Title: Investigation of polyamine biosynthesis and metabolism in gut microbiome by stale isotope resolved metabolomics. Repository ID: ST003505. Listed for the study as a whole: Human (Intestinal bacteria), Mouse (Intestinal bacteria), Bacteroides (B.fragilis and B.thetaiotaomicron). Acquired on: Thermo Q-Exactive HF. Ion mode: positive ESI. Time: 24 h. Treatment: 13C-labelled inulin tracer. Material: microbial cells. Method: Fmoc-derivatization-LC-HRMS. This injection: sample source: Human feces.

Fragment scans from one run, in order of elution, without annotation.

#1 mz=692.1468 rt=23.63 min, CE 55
{90.073, 911}|{112.861, 988}|{452.172, 999}|{607.151, 919}|{683.931, 918}

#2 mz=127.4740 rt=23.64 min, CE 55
{54.086, 659}|{66.012, 822}|{66.321, 790}|{74.413, 999}|{77.582, 923}|{114.527, 738}

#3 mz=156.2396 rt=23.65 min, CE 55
{51.664, 745}|{57.260, 788}|{71.703, 724}|{112.081, 999}|{130.590, 864}|{132.986, 781}|{137.232, 776}

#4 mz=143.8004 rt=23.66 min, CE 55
{51.575, 757}|{53.029, 820}|{59.100, 891}|{62.200, 954}|{112.793, 999}

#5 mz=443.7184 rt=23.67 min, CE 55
{51.327, 658}|{53.546, 821}|{63.362, 725}|{111.210, 842}|{117.641, 787}|{126.021, 835}|{196.745, 831}|{303.141, 815}|{313.770, 999}|{331.550, 903}

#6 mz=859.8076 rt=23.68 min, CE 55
{60.025, 697}|{231.110, 845}|{385.799, 970}|{599.881, 999}|{687.353, 992}|{827.148, 940}

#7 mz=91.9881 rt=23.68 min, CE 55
{70.808, 920}|{77.528, 999}

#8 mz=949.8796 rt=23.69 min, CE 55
{355.842, 837}|{376.326, 710}|{548.455, 736}|{705.604, 999}|{755.120, 827}

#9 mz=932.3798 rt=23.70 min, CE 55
{152.826, 781}|{180.830, 979}|{185.165, 783}|{329.874, 999}|{451.184, 817}|{574.742, 893}|{645.738, 832}

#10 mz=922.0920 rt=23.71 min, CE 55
{80.301, 708}|{102.636, 749}|{106.086, 999}|{209.707, 757}|{376.625, 898}|{624.912, 930}|{890.532, 959}

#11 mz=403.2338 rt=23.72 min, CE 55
{57.971, 885}|{147.849, 866}|{160.015, 946}|{204.786, 935}|{216.003, 952}|{326.323, 999}

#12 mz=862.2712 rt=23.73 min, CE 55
{107.928, 702}|{165.066, 916}|{197.149, 928}|{228.746, 869}|{290.930, 999}|{326.285, 926}|{373.374, 893}

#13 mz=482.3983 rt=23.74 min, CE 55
{54.349, 747}|{55.710, 712}|{56.710, 742}|{58.728, 922}|{64.114, 760}|{67.842, 801}|{88.651, 836}|{153.730, 842}|{375.261, 999}|{458.191, 990}

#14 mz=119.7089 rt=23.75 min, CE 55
{56.171, 833}|{56.518, 752}|{68.148, 999}|{72.133, 945}|{78.583, 807}|{79.056, 848}|{82.255, 922}|{84.135, 873}|{91.412, 838}|{91.430, 917}

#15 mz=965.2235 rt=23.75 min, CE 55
{344.029, 962}|{539.828, 999}|{753.967, 986}|{816.073, 968}

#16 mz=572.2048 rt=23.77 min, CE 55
{57.034, 909}|{143.994, 999}|{175.979, 973}|{234.009, 938}|{241.908, 932}|{536.437, 971}

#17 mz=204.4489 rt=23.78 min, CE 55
{50.263, 865}|{51.550, 757}|{129.518, 784}|{137.849, 790}|{148.788, 844}|{150.805, 999}|{182.338, 861}|{189.675, 810}|{189.694, 961}

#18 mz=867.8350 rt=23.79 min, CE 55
{82.886, 750}|{111.899, 758}|{179.977, 952}|{401.280, 849}|{467.866, 962}|{628.804, 999}|{855.691, 955}

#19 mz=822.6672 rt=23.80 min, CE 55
{125.999, 999}|{360.094, 865}|{389.140, 946}|{416.968, 928}

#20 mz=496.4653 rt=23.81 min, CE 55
{65.437, 848}|{68.237, 904}|{77.529, 832}|{80.503, 823}|{94.836, 779}|{105.262, 947}|{192.556, 907}|{317.731, 938}|{381.963, 908}|{447.670, 999}

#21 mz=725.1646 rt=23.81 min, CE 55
{53.806, 569}|{63.572, 653}|{64.337, 649}|{64.439, 794}|{77.570, 791}|{86.816, 999}|{95.142, 716}|{216.614, 847}|{284.754, 817}|{574.819, 799}

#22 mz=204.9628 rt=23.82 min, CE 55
{58.605, 828}|{67.332, 999}|{85.618, 859}|{104.941, 926}|{108.392, 922}|{127.945, 920}|{139.274, 960}

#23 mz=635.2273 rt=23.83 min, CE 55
{57.120, 779}|{58.687, 999}|{60.583, 938}|{62.512, 861}|{68.235, 812}|{106.587, 994}|{113.525, 938}|{115.658, 871}

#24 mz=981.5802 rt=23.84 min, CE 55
{87.944, 999}|{175.888, 896}|{192.182, 926}|{539.790, 905}

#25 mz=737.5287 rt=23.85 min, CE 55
{86.007, 954}|{205.844, 749}|{335.336, 989}|{472.048, 999}|{509.376, 895}

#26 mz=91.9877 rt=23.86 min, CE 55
{50.181, 999}

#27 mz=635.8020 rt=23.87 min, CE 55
{58.911, 778}|{67.900, 802}|{117.086, 840}|{128.124, 718}|{255.151, 800}|{273.742, 999}

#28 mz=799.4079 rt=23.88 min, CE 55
{78.916, 740}|{227.888, 989}|{346.361, 884}|{477.086, 906}|{609.193, 999}|{616.647, 958}

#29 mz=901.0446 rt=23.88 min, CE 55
{69.965, 671}|{72.988, 645}|{78.078, 636}|{119.031, 689}|{167.177, 634}|{185.031, 797}|{299.043, 697}|{455.240, 999}|{511.687, 857}|{625.914, 779}

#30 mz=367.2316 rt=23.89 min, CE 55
{70.939, 627}|{72.025, 680}|{86.020, 688}|{184.140, 779}|{205.886, 878}|{212.030, 838}|{229.773, 999}|{341.962, 853}

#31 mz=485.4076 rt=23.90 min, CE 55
{71.012, 911}|{220.840, 914}|{282.031, 999}|{293.356, 942}

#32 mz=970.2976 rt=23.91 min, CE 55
{110.932, 797}|{178.887, 747}|{331.282, 779}|{445.949, 765}|{464.031, 999}|{895.204, 759}

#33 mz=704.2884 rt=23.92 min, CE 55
{60.082, 863}|{71.907, 738}|{154.910, 795}|{318.867, 838}|{495.504, 999}|{684.402, 975}

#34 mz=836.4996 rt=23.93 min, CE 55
{66.976, 729}|{100.072, 804}|{107.905, 999}|{185.188, 929}|{224.791, 777}|{287.819, 939}|{373.922, 847}

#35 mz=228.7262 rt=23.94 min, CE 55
{72.534, 780}|{72.730, 837}|{88.284, 999}|{106.854, 832}|{114.177, 927}|{194.511, 910}|{214.345, 939}

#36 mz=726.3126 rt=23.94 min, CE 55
{51.342, 746}|{53.721, 758}|{64.841, 868}|{91.827, 871}|{122.875, 838}|{519.824, 999}

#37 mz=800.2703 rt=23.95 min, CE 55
{314.085, 999}|{377.711, 897}|{447.134, 784}|{684.703, 954}

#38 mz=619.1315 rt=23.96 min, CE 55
{120.102, 906}|{251.961, 910}|{340.215, 934}|{415.904, 999}

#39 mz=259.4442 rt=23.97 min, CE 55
{70.052, 729}|{140.115, 999}|{163.038, 619}|{183.064, 685}

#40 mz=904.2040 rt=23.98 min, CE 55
{94.407, 999}|{171.548, 984}|{334.795, 954}|{350.595, 953}

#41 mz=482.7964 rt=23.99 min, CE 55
{50.380, 759}|{53.600, 729}|{67.503, 930}|{81.176, 857}|{86.484, 851}|{146.202, 999}

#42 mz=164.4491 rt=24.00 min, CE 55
{60.662, 702}|{80.414, 793}|{97.388, 780}|{102.219, 760}|{107.370, 737}|{112.335, 958}|{115.657, 807}|{130.457, 999}|{134.654, 725}|{161.759, 884}

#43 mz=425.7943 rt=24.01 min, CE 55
{55.057, 783}|{60.418, 965}|{62.185, 965}|{77.443, 891}|{104.388, 999}|{121.911, 934}

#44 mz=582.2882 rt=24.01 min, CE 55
{81.021, 746}|{88.889, 691}|{96.864, 719}|{165.024, 723}|{360.346, 999}

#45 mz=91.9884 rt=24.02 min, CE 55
{55.740, 999}|{57.690, 987}

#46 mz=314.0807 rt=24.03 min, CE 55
{56.172, 719}|{60.767, 860}|{63.480, 733}|{133.902, 964}|{148.717, 999}|{234.696, 826}

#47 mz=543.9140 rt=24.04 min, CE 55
{66.950, 893}|{105.930, 809}|{109.849, 894}|{283.048, 925}|{348.007, 999}

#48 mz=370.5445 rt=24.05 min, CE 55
{61.190, 711}|{70.172, 999}|{77.370, 686}|{78.787, 691}|{100.369, 739}|{103.601, 772}|{205.922, 765}|{289.407, 819}|{297.827, 836}|{342.426, 827}

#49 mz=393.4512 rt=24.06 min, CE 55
{52.835, 782}|{60.096, 779}|{60.279, 877}|{71.585, 964}|{161.649, 895}|{178.145, 910}|{234.738, 999}

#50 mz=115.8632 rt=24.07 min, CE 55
{50.484, 956}|{60.937, 882}|{61.786, 784}|{90.821, 999}|{92.008, 790}

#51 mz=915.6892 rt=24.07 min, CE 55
{292.738, 971}|{376.728, 875}|{380.256, 910}|{877.558, 999}

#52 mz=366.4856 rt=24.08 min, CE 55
{57.212, 836}|{61.935, 821}|{71.346, 810}|{80.537, 999}|{82.404, 796}|{87.371, 977}|{225.030, 959}|{259.464, 921}

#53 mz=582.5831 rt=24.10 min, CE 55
{115.150, 636}|{251.869, 614}|{344.147, 750}|{516.919, 999}

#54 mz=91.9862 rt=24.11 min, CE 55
{57.420, 991}|{58.298, 921}|{58.490, 999}|{81.691, 999}

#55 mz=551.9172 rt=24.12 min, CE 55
{77.888, 999}|{87.953, 972}|{144.160, 929}|{278.077, 969}|{309.286, 867}|{405.338, 958}

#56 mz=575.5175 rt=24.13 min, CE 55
{63.124, 938}|{81.283, 999}|{100.041, 995}

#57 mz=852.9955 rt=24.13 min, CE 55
{60.953, 906}|{87.995, 745}|{238.881, 903}|{562.955, 950}|{765.843, 999}

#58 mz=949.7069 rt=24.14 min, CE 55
{116.094, 691}|{117.130, 712}|{128.883, 759}|{201.096, 776}|{206.803, 771}|{610.905, 851}|{719.034, 999}

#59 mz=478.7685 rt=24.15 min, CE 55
{52.269, 999}|{53.680, 648}|{79.317, 769}|{99.161, 879}|{110.481, 954}|{112.833, 850}|{166.629, 837}|{176.545, 962}|{212.670, 827}

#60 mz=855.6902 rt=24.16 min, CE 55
{62.008, 719}|{64.903, 721}|{118.864, 925}|{145.946, 834}|{150.971, 773}|{263.280, 877}|{376.896, 942}|{446.255, 999}|{651.502, 948}
